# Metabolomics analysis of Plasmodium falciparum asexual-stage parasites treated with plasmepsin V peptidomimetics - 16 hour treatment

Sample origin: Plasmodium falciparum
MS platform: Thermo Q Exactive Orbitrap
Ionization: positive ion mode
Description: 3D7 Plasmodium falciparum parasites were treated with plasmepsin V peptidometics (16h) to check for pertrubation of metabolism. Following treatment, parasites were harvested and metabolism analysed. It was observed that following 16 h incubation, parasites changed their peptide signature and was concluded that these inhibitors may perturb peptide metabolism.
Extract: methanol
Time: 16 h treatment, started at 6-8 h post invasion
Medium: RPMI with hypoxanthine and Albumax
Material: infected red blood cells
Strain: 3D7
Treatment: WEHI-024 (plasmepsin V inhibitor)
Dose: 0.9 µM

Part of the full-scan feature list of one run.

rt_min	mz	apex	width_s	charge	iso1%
19.90	212.079	3.1e4	10	-	-
19.93	340.339	6.4e4	13	2	37
19.93	85.064	4.2e4	426	-	-
19.93	106.086	3.5e4	21	-	-
19.93	453.237	3.4e4	21	-	-
19.93	227.219	3.3e4	16	-	-
19.93	453.466	3.1e4	10	-	-
19.95	100.112	1.0e5	331	-	-
19.95	312.217	3.8e4	18	-	-
19.95	88.076	3.1e4	22	-	-
19.96	340.717	3.9e4	26	-	-
19.96	210.149	3.1e4	6	-	-
19.98	340.190	6.0e4	31	-	-
19.98	599.400	5.4e4	53	-	-
19.98	351.249	5.2e4	12	-	-
20.00	453.429	3.3e4	14	-	-
20.00	277.730	3.2e4	6	-	-
20.01	340.315	5.6e4	29	-	-
20.03	340.225	8.5e4	92	-	-
20.03	165.054	4.3e4	28	-	-
20.03	302.898	3.5e4	6	-	-
20.03	227.131	3.4e4	6	-	-
20.05	412.794	5.0e4	7	-	-
20.05	217.950	4.7e4	84	-	-
20.05	387.247	3.1e4	14	-	-
20.07	462.348	5.1e4	17	-	-
20.08	340.326	5.0e4	7	-	-
20.10	194.084	4.1e4	33	-	-
20.13	300.203	8.5e4	74	2	34
20.17	171.959	3.4e4	8	-	-
20.17	462.850	3.1e4	19	-	-
20.18	235.118	8.6e4	359	-	-
20.18	205.154	6.9e4	22	-	-
20.18	150.026	5.3e4	46	-	-
20.18	132.065	3.2e4	8	-	-
20.20	195.968	4.7e4	186	-	-
20.20	236.180	3.4e4	27	-	-
20.20	332.257	3.3e4	28	-	-
20.22	340.327	6.9e4	22	2	41
20.22	104.107	5.2e4	6	-	-
20.22	227.212	3.1e4	13	-	-
20.27	362.985	3.8e4	56	-	-
20.30	302.565	6.4e4	29	-	-
20.30	308.568	3.3e4	4	-	-
20.32	453.410	5.1e4	6	-	-
20.33	227.199	4.3e4	10	-	-
20.37	341.002	5.9e4	68	-	-
20.37	245.186	5.4e4	170	-	-
20.39	214.647	6.1e4	12	2	17
20.40	340.203	5.7e4	8	-	-
20.44	213.178	3.5e4	4	-	-
20.49	413.790	8.6e4	119	-	-
20.49	162.076	3.7e4	15	-	-
20.50	302.898	4.6e4	4	-	-
20.50	453.395	3.6e4	6	-	-
20.52	326.280	3.5e4	5	-	-
20.52	322.992	3.3e4	19	-	-
20.54	340.717	3.9e4	9	-	-
20.55	257.152	4.0e4	17	-	-
20.55	128.070	3.8e4	102	-	-
20.59	146.165	5.2e4	142	-	-
20.61	185.128	2.1e5	17	2	23
20.62	162.929	7.3e4	160	-	-
20.64	462.349	5.4e4	11	-	-
20.64	453.409	5.1e4	13	-	-
20.64	526.372	3.9e4	15	2	44
20.64	475.324	3.1e4	11	-	-
20.65	177.957	5.5e4	148	-	-
20.67	340.192	6.0e4	3	-	-
20.67	340.339	5.2e4	10	2	61
20.67	160.181	4.7e4	136	-	-
20.67	227.139	3.7e4	5	-	-
20.69	322.076	4.6e4	7	-	-
20.71	340.178	4.0e4	14	-	-
20.71	412.795	3.2e4	11	-	-
20.74	453.277	4.5e4	53	-	-
20.79	227.138	3.7e4	7	-	-
20.79	212.134	3.2e4	6	-	-
20.79	212.062	3.1e4	9	-	-
20.81	340.315	4.2e4	37	-	-
20.81	340.717	3.1e4	26	-	-
20.82	137.984	5.3e4	88	-	-
20.82	340.340	4.4e4	9	-	-
20.84	202.921	3.2e4	21	-	-
20.89	123.040	4.2e4	146	-	-
20.89	227.152	3.2e4	30	-	-
20.94	96.957	5.6e4	109	-	-
20.96	165.055	3.3e4	31	-	-
20.96	227.199	3.3e4	20	-	-
20.98	263.910	3.3e4	75	-	-
21.03	265.111	1.9e5	40	-	-
21.06	340.203	4.3e4	40	-	-
21.15	175.144	4.9e4	14	-	-
21.15	340.178	3.9e4	7	-	-
21.20	281.920	3.9e4	77	-	-
21.26	298.187	4.2e4	18	-	-
21.30	139.018	1.6e5	490	1	4
21.30	203.150	4.7e4	16	-	-
21.32	304.937	4.5e4	73	-	-
21.32	340.326	4.2e4	18	-	-
